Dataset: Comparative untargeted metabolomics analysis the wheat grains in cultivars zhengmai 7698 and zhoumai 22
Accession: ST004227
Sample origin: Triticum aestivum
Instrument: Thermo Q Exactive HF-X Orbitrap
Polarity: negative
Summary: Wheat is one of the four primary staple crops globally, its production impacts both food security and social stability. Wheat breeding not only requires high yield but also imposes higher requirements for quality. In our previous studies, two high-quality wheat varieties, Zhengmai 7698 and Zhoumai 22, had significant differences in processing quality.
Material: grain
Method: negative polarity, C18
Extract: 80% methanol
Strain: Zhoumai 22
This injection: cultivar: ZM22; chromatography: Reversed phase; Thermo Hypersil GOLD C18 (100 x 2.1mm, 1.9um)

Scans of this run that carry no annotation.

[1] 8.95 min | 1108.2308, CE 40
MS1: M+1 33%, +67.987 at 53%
301.009 999
300.953 515
221.754 482
711.951 301
785.207 292
280.973 263

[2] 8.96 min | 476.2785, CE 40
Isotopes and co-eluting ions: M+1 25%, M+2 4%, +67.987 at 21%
279.233 999
476.279 550
78.958 154
196.038 98
140.011 53
152.995 25

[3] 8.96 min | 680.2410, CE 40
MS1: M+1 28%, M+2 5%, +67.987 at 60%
279.233 999
476.276 718
300.997 540
544.274 207
112.985 191
78.958 126
196.039 123
140.011 83
266.180 72
336.336 69
52.952 62

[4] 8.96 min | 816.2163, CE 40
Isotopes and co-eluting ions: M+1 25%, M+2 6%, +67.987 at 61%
216.949 999
300.980 181
562.324 157
288.816 135
301.012 127
79.053 110

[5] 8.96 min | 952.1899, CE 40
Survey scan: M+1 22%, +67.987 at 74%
216.337 999
216.311 427
300.978 346
301.013 234
98.827 177
515.006 164
226.429 158
116.352 154
125.702 154
364.460 146

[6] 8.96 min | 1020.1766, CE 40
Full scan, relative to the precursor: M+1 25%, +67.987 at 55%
301.003 999
710.132 343
898.317 168
88.108 150
373.394 150
555.556 148
123.043 145

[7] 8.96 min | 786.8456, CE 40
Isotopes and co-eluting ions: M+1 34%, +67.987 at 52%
300.999 999
632.255 297
155.960 251
754.852 249
419.994 236

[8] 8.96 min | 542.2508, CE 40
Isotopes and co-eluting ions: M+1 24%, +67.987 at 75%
542.251 999
152.995 996
78.958 664
301.000 117
262.014 105
455.226 93
280.023 88
279.236 84
174.978 76
192.990 65
205.985 62
221.762 60
162.826 44

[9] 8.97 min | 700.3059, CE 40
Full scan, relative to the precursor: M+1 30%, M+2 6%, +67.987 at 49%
112.985 999
301.007 566
300.966 218
602.555 113
153.985 112
69.087 95

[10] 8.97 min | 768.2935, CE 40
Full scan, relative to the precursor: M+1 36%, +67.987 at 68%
300.982 999
112.986 523
279.236 389
281.252 350
711.405 283
152.996 180
696.168 170
78.958 148
600.926 146
486.508 129
463.183 128
117.031 115

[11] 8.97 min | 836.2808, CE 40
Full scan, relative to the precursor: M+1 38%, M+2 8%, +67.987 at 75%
300.988 999
712.528 206
112.985 195
712.660 190
409.432 101

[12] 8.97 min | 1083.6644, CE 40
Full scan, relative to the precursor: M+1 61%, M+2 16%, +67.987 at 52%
300.976 999
504.320 619
301.017 499
279.236 486
892.275 236
839.497 227

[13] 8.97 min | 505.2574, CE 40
280.236 999
279.233 469
78.957 56
242.080 23
277.217 20

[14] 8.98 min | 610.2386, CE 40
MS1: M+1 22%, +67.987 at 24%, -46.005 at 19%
542.250 999
152.995 996
110.974 969
78.958 716
300.972 698
301.015 434
279.237 260
558.235 153
498.954 137
262.015 137

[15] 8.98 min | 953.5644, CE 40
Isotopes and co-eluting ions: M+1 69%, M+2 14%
300.980 999
712.438 260
476.283 225
279.236 186
712.314 175
865.363 129

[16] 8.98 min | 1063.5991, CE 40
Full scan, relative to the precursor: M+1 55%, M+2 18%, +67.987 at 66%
300.984 999
279.233 556
476.286 381
713.000 186
142.978 101
290.745 99
148.169 94
82.881 84

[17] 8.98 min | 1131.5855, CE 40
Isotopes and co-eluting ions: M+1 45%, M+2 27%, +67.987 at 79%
214.184 999
300.979 213
279.237 199
476.283 163
544.272 138
313.376 77
617.868 63
100.946 61

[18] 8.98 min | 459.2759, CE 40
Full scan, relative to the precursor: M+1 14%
459.275 999
161.024 985
399.218 947
98.000 420
279.233 380
99.008 318
299.206 190
300.969 173
301.013 164
133.030 138
355.232 102
297.247 74
216.216 63
132.165 52

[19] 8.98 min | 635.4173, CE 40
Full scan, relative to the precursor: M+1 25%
300.997 999
612.680 156
499.738 142
489.041 141
514.248 134
78.959 130
353.278 125

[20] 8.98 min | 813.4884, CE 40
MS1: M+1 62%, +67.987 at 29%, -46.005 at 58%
300.977 999
710.474 268
279.235 250
314.796 151
178.164 126

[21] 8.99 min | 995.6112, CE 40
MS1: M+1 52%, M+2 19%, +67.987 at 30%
476.279 999
279.233 931
300.984 407
78.958 220
710.397 102
196.039 100
140.012 65
828.370 49
444.077 48
308.717 44
472.130 43
222.746 42

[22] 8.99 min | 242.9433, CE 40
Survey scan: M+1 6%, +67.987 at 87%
174.955 999
146.960 680
118.965 131
160.978 28
174.930 27
78.958 27

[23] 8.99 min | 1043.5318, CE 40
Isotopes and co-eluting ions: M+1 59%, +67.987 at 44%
476.280 999
279.233 861
300.986 517
78.958 297
256.987 142
450.043 122
106.913 116

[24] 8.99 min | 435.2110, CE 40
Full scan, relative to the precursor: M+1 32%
435.210 999
167.087 132
419.179 68
205.160 63
152.995 63
214.062 58
78.958 50
214.041 38
214.082 30
155.001 26
154.000 23
301.009 23
300.967 18
367.191 18

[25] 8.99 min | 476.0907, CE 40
279.233 999
78.958 245
213.965 97
196.038 94
140.011 59
152.995 36
300.987 33
213.939 25
214.048 25
171.005 20

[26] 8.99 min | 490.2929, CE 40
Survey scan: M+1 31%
279.233 999
490.295 627
78.958 155
300.995 152
210.053 89
279.201 44
154.028 32
279.183 27
228.067 27

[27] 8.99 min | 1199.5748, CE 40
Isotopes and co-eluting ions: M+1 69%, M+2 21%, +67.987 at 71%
279.237 999
301.023 837
300.959 808
544.274 676
221.749 581
476.283 424
712.948 352
864.052 277
624.707 269
389.091 268
104.910 258
228.259 247

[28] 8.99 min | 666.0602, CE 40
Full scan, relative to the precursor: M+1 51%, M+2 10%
666.061 999
184.040 298
214.063 156
300.988 149
214.043 134
214.084 59
99.925 56
221.062 54
214.024 43
193.066 42
214.111 35
74.006 33
213.995 30
214.139 28

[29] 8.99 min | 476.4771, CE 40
279.233 999
78.958 253
196.038 116
214.054 65
140.011 54
152.995 46
171.006 37

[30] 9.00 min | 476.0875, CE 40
279.233 999
78.958 267
196.038 99
301.004 62
140.011 57
152.995 50
171.006 38
214.048 22

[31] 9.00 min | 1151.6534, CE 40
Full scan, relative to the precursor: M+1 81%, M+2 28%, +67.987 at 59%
300.996 999
711.010 292
381.458 175
288.102 162
453.662 155
112.986 152
665.671 151
259.312 145
349.401 144

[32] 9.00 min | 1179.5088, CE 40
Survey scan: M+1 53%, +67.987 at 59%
214.058 999
300.981 949
214.037 716
214.081 392
279.236 367
301.025 230
476.286 221
214.008 164
214.113 158
695.975 153
188.115 149
473.565 139
712.913 136
1055.207 121

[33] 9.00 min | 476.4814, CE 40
279.233 999
78.958 286
196.038 105
152.995 61
140.011 55
171.006 50
214.048 26

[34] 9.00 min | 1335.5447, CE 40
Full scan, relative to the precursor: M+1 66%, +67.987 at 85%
301.007 999
279.233 426
710.911 318
711.024 269
524.701 238
399.043 238

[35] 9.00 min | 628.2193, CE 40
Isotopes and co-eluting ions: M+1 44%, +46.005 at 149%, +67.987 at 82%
560.241 999
78.958 610
196.041 555
301.008 474
326.001 472
221.759 441
164.928 384
300.950 367
517.077 254
131.070 248
176.182 237
370.329 229
81.055 227

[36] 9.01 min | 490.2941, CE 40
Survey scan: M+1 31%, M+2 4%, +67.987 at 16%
279.233 999
490.295 561
78.958 139
210.053 96
300.986 52
154.027 42
152.995 23

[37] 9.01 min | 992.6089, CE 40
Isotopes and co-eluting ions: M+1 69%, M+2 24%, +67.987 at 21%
300.977 999
476.285 558
279.235 315
710.061 292
398.314 265
524.736 218
277.839 215
594.566 189
766.575 187
545.076 185
477.531 184
157.895 168
115.132 166

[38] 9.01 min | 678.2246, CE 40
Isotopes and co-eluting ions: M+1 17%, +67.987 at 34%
215.208 999
152.995 429
610.237 416
300.981 303
78.958 226
542.256 156
301.016 113
623.561 101
132.078 99
524.328 97
434.807 94
152.010 94
626.773 92
347.866 92

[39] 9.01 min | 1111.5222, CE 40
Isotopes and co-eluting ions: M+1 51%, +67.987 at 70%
301.002 999
476.279 517
279.237 420
711.462 321
300.960 191
78.959 143
544.267 125
674.803 124
471.555 122
246.865 119
152.997 108
136.954 103

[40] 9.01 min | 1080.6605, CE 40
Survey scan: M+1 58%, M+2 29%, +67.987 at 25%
300.975 999
221.748 552
301.031 514
744.410 289
646.733 277
275.741 264
318.667 251
711.533 243
279.236 241
105.902 241
165.144 229

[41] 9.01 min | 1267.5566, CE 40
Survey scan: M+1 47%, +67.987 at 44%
300.992 999
711.639 255
476.284 210
669.945 203
279.145 184
668.141 184
1081.178 181
620.495 176
102.874 174
205.131 165
622.664 164
115.906 160
120.929 145

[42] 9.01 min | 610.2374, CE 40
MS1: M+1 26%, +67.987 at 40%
152.995 999
542.251 885
78.958 517
213.808 398
610.240 296
213.784 198
110.975 181
301.001 149
279.237 91
262.014 82
174.979 79
192.990 67
205.985 53
213.842 50

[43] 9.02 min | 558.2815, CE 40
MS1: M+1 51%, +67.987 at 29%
279.233 999
490.295 985
300.983 250
78.958 189
210.056 108
558.288 46
279.201 43
152.997 34
154.028 31
207.058 26
79.111 24
215.223 24
103.883 24

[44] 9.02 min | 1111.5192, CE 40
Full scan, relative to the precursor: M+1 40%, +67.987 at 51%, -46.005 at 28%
300.979 999
476.284 967
279.236 540
196.038 308
749.771 277
78.958 270
867.635 267
523.268 252
375.105 246
97.853 224

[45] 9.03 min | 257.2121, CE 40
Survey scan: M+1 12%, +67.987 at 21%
257.212 999
211.206 524
209.190 38
211.186 19
211.174 18
216.993 14
239.205 12

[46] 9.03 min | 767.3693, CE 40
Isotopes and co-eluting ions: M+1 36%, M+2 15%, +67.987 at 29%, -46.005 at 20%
214.774 999
301.002 224
112.985 187
279.235 160
461.677 77
287.151 75
279.201 74
181.979 73
133.028 64

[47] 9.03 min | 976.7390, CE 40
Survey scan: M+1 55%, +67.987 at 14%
279.233 999
976.741 666
78.958 532
477.282 386
476.279 353
255.234 310
301.003 142
280.240 98
171.008 93
152.996 86
216.268 63
110.892 59
418.060 57
441.743 54

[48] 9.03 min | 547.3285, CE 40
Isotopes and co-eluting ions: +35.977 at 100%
547.332 999
215.131 737
479.288 553
175.039 390
160.018 247
78.958 240
133.030 219
215.158 210
473.297 205
301.008 138
280.241 130
455.281 127
477.286 95
161.025 91

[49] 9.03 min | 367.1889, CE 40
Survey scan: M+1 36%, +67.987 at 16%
299.202 999
367.189 503
300.972 22

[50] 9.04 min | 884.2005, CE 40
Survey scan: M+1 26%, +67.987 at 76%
300.970 999
301.014 684
710.702 512
112.986 236
439.322 187
91.971 176

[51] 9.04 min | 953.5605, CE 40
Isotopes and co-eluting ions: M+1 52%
301.002 999
710.239 363
401.195 182
68.029 170
245.038 170

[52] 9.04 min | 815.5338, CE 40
300.984 999
299.207 434
711.715 213
711.848 164
88.890 126
578.188 122
210.256 99
126.025 98
146.917 92

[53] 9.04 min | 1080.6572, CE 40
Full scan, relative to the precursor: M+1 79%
301.010 999
300.967 552
711.009 468
1053.308 258
81.877 251
230.965 227
553.315 224

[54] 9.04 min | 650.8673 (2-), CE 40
301.006 999
300.963 351
711.612 336
174.956 335
1298.381 161
1021.225 153
279.232 144
445.797 143
289.086 140
354.780 126
119.218 122
144.436 117

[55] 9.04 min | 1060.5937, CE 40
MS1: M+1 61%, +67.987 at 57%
300.976 999
301.034 416
221.756 301
711.561 266

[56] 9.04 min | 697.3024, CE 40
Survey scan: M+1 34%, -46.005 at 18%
301.007 999
300.964 397
152.996 300
341.146 292
78.958 281
437.478 278
435.126 249
91.025 248
148.071 239
97.988 236

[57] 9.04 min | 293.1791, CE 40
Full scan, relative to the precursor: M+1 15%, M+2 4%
293.179 999
96.959 703
213.846 23

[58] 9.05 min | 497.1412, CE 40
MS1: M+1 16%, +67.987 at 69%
293.179 999
96.959 315
361.167 211
300.983 102
429.167 44
89.024 33
293.145 30
112.985 28
157.012 26

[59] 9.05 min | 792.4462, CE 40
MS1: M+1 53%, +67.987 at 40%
293.179 999
96.959 565
300.994 517
78.958 375
476.286 226
710.539 146
279.234 130
152.996 124
108.093 63
331.058 62
223.218 58
72.949 57
67.987 52

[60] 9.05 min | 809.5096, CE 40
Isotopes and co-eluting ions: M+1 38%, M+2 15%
300.974 999
711.377 433
301.017 401
711.258 333
150.130 257
427.833 236
103.141 203

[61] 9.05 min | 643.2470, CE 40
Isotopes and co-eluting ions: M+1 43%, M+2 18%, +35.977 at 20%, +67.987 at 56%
300.974 999
279.237 819
507.280 730
301.016 470
118.051 199
409.270 197
60.058 190
142.119 189
50.944 183

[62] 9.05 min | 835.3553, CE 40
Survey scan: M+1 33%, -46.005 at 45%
300.974 999
301.018 468
712.747 263
308.242 165
349.794 164
720.502 155
674.650 149
162.130 141
438.323 139

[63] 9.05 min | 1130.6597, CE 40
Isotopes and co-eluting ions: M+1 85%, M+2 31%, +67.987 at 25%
300.977 999
476.285 379
221.761 309
301.040 240
712.743 208
333.018 192
78.958 178
175.905 168

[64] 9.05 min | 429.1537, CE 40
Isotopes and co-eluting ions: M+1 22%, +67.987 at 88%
293.180 999
96.959 371
361.167 173
213.908 165
429.158 84
300.991 47
157.013 38
293.145 32
89.024 23

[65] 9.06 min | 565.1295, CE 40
280.236 999
505.313 957
279.233 832
293.179 557
361.167 296
504.310 235
96.959 219
300.994 170
78.959 72
152.996 51
112.985 48
242.083 33
507.283 30
224.071 30

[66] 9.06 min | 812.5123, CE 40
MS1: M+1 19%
293.180 999
300.993 501
96.960 450
221.753 179
285.046 110
300.935 109
171.089 106
167.175 104
241.787 102

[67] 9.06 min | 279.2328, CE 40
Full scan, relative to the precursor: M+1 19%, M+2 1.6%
279.233 999
213.878 29
213.853 23

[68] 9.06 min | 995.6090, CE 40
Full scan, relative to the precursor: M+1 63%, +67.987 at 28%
300.994 999
476.278 912
279.236 427
78.959 337
710.244 308
805.928 175
132.143 173
151.863 172
528.308 169
338.022 162
507.897 160
152.996 156

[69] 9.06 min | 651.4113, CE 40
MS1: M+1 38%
300.990 999
62.497 300
375.909 169
61.494 139
209.143 136
95.747 120

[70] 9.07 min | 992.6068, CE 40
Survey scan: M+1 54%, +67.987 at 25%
214.065 999
214.045 972
301.018 647
300.968 625
214.025 394
214.085 297
214.142 195
303.706 176
213.911 169
710.414 161
525.656 161
213.996 156
959.354 155
178.844 151

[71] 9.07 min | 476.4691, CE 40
78.958 999
171.006 299
279.233 247
152.995 245
96.968 95
52.919 37
402.241 37
196.037 29
52.922 24
140.011 24

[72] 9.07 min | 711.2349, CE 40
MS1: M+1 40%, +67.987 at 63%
300.978 999
507.279 541
279.236 440
301.025 349
353.322 237
293.133 233
265.204 199
107.860 189
65.046 185

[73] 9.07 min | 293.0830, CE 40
96.959 999

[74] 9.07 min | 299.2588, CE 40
299.258 999
282.995 278
216.201 90
278.992 82
266.969 63
150.990 58
221.746 55
253.257 51
238.995 47
259.002 38
149.010 33
208.978 31
216.171 31
250.994 30

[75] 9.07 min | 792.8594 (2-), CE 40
293.180 999
476.279 506
152.995 125
171.006 108
279.233 89
300.977 64
402.242 34
293.217 32
710.684 31

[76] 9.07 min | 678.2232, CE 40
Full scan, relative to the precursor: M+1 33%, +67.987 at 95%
220.142 999
152.997 540
300.995 442
78.958 271
610.252 268
304.771 221
615.751 205
198.218 204
545.667 194

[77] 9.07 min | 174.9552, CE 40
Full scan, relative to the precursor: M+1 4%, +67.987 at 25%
146.960 999
118.965 311
174.956 162
160.976 54

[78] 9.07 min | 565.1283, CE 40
280.236 999
279.233 949
293.180 902
505.314 902
361.167 474
96.959 340
504.311 240
300.979 103
78.959 80
507.280 51
112.986 49
152.996 44
157.012 36
293.145 32

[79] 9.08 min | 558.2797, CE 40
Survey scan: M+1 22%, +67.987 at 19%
490.295 999
279.233 891
78.958 215
558.284 197
300.974 141
152.996 117
301.016 95
210.055 93
143.931 54
223.113 54
459.367 53
530.338 51
242.223 50

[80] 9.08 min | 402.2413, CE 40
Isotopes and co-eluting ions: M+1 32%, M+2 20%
78.958 999
402.242 608
96.969 165
300.984 29

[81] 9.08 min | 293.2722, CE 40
96.959 999

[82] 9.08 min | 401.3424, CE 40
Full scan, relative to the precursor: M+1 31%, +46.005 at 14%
401.343 999
300.983 39
112.986 28
359.337 27
81.034 21
340.990 10
122.037 9
308.310 8
290.989 8
56.059 7
235.136 7
371.679 7
179.008 7

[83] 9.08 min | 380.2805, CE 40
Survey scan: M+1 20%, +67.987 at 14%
74.024 999
380.281 961
336.254 830
300.990 290
318.243 257
175.959 191
174.955 184
146.962 121
292.267 69
290.252 62
147.965 60
72.045 58
243.950 46
318.285 35

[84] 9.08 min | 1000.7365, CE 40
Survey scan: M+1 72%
279.233 999
1000.742 547
300.979 204
78.959 147
710.414 98
442.922 39
327.209 37
362.028 36
74.976 35
379.378 35
77.111 35
78.954 31

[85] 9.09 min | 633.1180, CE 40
300.988 999
293.179 695
112.985 382
361.170 284
96.959 152
350.252 150
319.787 140
171.204 138
132.930 123
63.058 113

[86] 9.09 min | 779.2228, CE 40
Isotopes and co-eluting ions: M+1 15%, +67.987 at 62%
300.992 999
292.682 191
77.956 189
279.237 188
465.810 176
95.081 172
221.820 167
440.380 161

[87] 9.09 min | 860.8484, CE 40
78.958 999
281.252 482
279.236 472
301.017 416
221.747 371
282.254 362
300.965 267
241.015 260
293.183 245
280.239 243
96.969 214
501.179 186
152.996 185
88.986 154

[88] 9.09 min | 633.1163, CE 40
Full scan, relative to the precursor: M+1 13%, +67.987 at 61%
300.985 999
293.184 657
361.172 359
112.985 237
96.959 205
461.675 174
123.111 160
133.013 156
559.486 153
352.972 143

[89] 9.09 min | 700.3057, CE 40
300.975 999
112.986 649
301.018 310
637.088 268

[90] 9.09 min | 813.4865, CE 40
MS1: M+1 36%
301.007 999
293.182 480
279.237 447
300.964 444
347.947 254
557.518 250
217.234 228
71.019 225
450.403 225
126.878 204

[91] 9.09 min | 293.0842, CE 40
96.959 999
